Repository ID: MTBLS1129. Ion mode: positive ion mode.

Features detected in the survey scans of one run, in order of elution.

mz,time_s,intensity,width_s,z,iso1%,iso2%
462.198,60,6.5e3,3,2,56,-
360.181,60,5.9e3,4,-,-,-
286.030,60,5.8e3,2,-,-,-
385.094,60,5.7e3,4,-,-,-
323.126,60,5.2e3,4,-,-,-
516.192,60,5.2e3,3,-,-,-
385.665,60,5.1e3,3,-,-,-
623.262,60,5.0e3,3,-,-,-
403.106,60,4.8e3,4,-,-,-
234.065,60,1.2e4,4,-,-,-
300.007,60,7.8e3,5,1,14,-
316.053,61,3.4e4,1,-,-,-
88.952,61,2.7e4,2,-,-,-
141.000,61,2.0e4,1,-,-,-
77.038,61,1.7e4,1,-,-,-
318.879,61,1.2e4,2,-,-,-
198.938,61,1.1e4,1,-,-,-
231.908,61,1.1e4,1,-,-,-
350.834,61,9.9e3,2,-,-,-
91.053,61,9.4e3,1,-,-,-
279.092,62,6.7e3,28,-,-,-
267.059,63,7.0e3,3,-,-,-
236.073,64,1.9e4,2,-,-,-
141.959,66,2.7e4,76,-,-,-
189.007,66,9.4e3,3,-,-,-
220.023,67,4.9e3,8,-,-,-
156.041,68,6.6e3,26,-,-,-
255.942,68,6.5e3,4,-,-,-
276.143,70,1.1e4,5,-,-,-
220.026,70,5.0e3,9,-,-,-
175.048,71,6.9e3,4,-,-,-
280.092,71,5.6e3,4,-,-,-
257.979,71,5.6e3,9,-,-,-
195.964,71,5.2e3,8,-,-,-
130.967,72,1.4e4,79,-,-,-
218.151,73,8.7e3,11,-,-,-
220.026,74,5.0e3,3,-,-,-
290.087,74,9.1e3,5,-,-,-
268.103,75,3.9e4,4,1,11,-
236.070,75,2.4e4,16,-,-,-
136.062,75,1.6e4,5,-,-,-
236.073,75,2.4e4,4,-,-,-
153.066,75,7.2e3,4,-,-,-
158.961,75,6.6e3,25,-,-,-
257.979,75,5.9e3,3,-,-,-
159.969,76,9.9e3,52,-,-,-
348.069,76,6.1e3,6,1,14,-
154.990,77,6.0e3,53,-,-,-
218.145,78,1.7e4,3,-,-,-
185.023,79,5.0e3,20,-,-,-
257.979,79,6.6e3,3,-,-,-
255.945,80,8.1e3,14,-,-,-
232.927,81,5.5e3,34,-,-,-
218.151,81,1.1e4,7,-,-,-
232.930,81,5.2e3,4,-,-,-
195.966,81,5.0e3,11,-,-,-
185.115,83,4.9e3,8,-,-,-
110.009,83,2.8e4,70,-,-,-
255.942,84,7.2e3,4,-,-,-
322.054,87,1.3e4,8,1,12,10
153.058,87,1.1e4,6,-,-,-
284.099,88,3.3e4,6,-,-,-
159.028,88,1.5e4,8,-,-,-
308.046,88,9.0e3,8,-,-,-
368.050,88,7.0e3,6,-,-,-
353.041,88,2.9e4,6,1,13,-
574.162,88,2.4e4,4,1,24,6
135.030,88,1.0e4,6,-,-,-
309.043,88,6.0e3,8,-,-,-
412.076,88,4.8e3,6,-,-,-
119.035,88,7.9e3,6,-,-,-
370.028,88,5.0e3,6,-,-,-
220.999,89,2.0e4,6,-,-,-
229.152,89,7.0e3,4,-,-,-
193.003,89,5.7e3,6,-,-,-
371.051,89,9.3e3,6,1,23,-
97.992,91,3.5e4,52,-,-,-
316.054,91,3.4e4,1,1,4,-
362.889,91,2.9e4,3,-,-,-
88.952,91,2.8e4,1,-,-,-
141.001,91,2.2e4,1,-,-,-
77.038,91,1.9e4,2,-,-,-
285.103,91,1.8e4,3,-,-,-
198.939,91,1.6e4,2,-,-,-
188.920,91,1.5e4,2,-,-,-
318.880,91,1.5e4,2,-,-,-
88.022,91,1.5e4,1,-,-,-
100.111,91,1.2e4,2,-,-,-
231.910,91,1.0e4,4,-,-,-
350.833,91,1.0e4,3,-,-,-
151.035,91,9.5e3,23,-,-,-
231.907,93,5.5e3,14,-,-,-
283.165,93,7.2e3,7,-,-,-
185.024,94,5.0e3,11,-,-,-
255.942,95,7.3e3,5,-,-,-
255.945,96,7.7e3,3,-,-,-
279.092,96,6.0e3,4,1,25,-
306.165,97,5.7e3,4,1,18,-
255.942,98,7.1e3,2,-,-,-
257.979,99,6.1e3,4,-,-,-
231.904,99,4.9e3,4,-,-,-
173.078,100,2.1e4,5,-,-,-
231.907,100,5.4e3,4,-,-,-
257.975,101,6.6e3,2,-,-,-
290.086,102,8.7e3,5,-,-,-
306.060,102,6.3e3,5,-,-,-
158.961,102,6.6e3,11,-,-,-
128.019,103,2.1e4,52,-,-,-
160.987,104,1.4e4,51,-,-,-
273.955,104,1.3e4,52,-,-,-
257.979,104,6.9e3,7,-,-,-
195.961,104,4.9e3,6,-,-,-
220.023,105,6.8e3,8,-,-,-
187.056,105,5.5e3,50,-,-,-
118.122,105,9.3e3,48,-,-,-
203.034,105,9.0e3,49,-,-,-
79.018,105,7.7e3,50,-,-,-
293.073,106,8.0e3,4,-,-,-
275.077,106,2.5e4,4,1,12,-
291.051,106,1.5e4,4,1,18,-
137.045,106,3.8e4,4,-,-,-
275.073,106,2.6e4,3,1,12,-
134.117,107,1.3e4,8,-,-,-
123.054,107,9.9e3,3,-,-,-
159.027,107,9.5e3,4,-,-,-
255.945,108,7.6e3,13,-,-,-
139.018,108,6.8e3,51,-,-,-
185.023,108,5.9e3,13,-,-,-
328.149,108,5.3e3,5,1,19,-
112.051,109,5.6e3,1,-,-,-
294.045,109,5.3e3,2,2,23,-
257.975,110,6.0e3,3,-,-,-
174.053,110,4.9e3,2,-,-,-
192.066,110,2.0e4,3,1,11,-
146.059,110,1.1e4,3,-,-,-
209.090,110,1.0e4,3,1,12,-
136.073,110,6.2e3,2,-,-,-
167.013,110,8.2e3,51,-,-,-
323.183,111,5.1e3,3,2,41,-
351.165,111,1.4e4,2,2,38,-
184.003,111,6.0e3,25,-,-,-
630.080,112,1.3e4,3,-,-,-
338.048,112,8.9e3,3,-,-,-
334.520,112,7.8e3,2,-,-,-
668.029,112,6.3e3,3,-,-,-
346.034,112,3.4e4,2,-,-,-
542.067,112,2.9e4,2,1,14,-
112.050,112,2.7e4,2,-,-,-
355.039,112,2.5e4,2,2,23,-
327.060,112,2.3e4,2,2,22,-
653.111,112,2.0e4,2,1,20,-
136.062,112,1.7e4,2,-,-,-
413.203,112,1.5e4,3,1,21,-
278.071,112,8.5e3,2,-,-,-
388.009,112,8.0e3,2,2,32,-
346.537,112,6.6e3,2,-,-,-
397.014,112,5.6e3,2,-,-,-
330.059,112,5.3e3,3,-,-,-
153.041,113,2.0e4,2,-,-,-
335.058,113,6.8e3,2,-,-,-
574.129,113,5.6e3,2,-,-,-
354.030,113,2.7e4,3,-,-,-
307.064,113,1.1e4,2,-,-,-
556.002,113,9.1e3,2,-,-,-
310.174,113,7.6e3,7,1,27,-
518.055,113,6.2e3,2,-,-,-
669.105,113,3.5e4,2,1,17,-
738.375,113,9.0e3,2,1,37,-
479.581,113,8.2e3,2,2,45,-
707.057,113,8.1e3,3,-,-,-
498.556,113,5.2e3,2,-,-,-
707.050,114,8.5e3,2,1,34,14
358.699,114,5.4e3,3,-,-,-
716.389,114,9.7e3,2,-,-,-
333.177,114,6.0e3,3,-,-,-
210.051,114,5.5e3,3,-,-,-
254.161,114,4.9e3,2,-,-,-
556.169,114,4.8e3,2,2,46,-
91.054,114,3.8e4,3,1,8,-
119.072,114,3.2e4,2,-,-,-
572.138,114,3.1e4,2,-,-,-
120.879,114,2.3e4,2,-,-,-
93.070,114,2.2e4,3,1,10,-
77.038,114,2.1e4,3,1,6,-
131.049,114,2.0e4,2,1,11,-
204.033,114,1.8e4,2,1,9,-
534.193,114,1.6e4,2,1,28,-
267.029,114,1.6e4,3,1,11,-
188.068,114,1.4e4,3,-,-,-
234.059,114,1.2e4,3,1,24,-
333.992,114,1.1e4,3,-,-,-
117.057,114,1.1e4,2,-,-,-
391.095,114,1.1e4,2,-,-,-
263.068,114,9.6e3,4,-,-,-
453.063,114,8.6e3,3,1,21,-
388.085,114,8.3e3,2,2,43,-
286.574,114,8.1e3,2,-,-,-
654.100,114,5.8e3,2,1,23,-
564.151,114,5.0e3,2,2,81,-
302.000,114,1.3e4,3,-,-,-
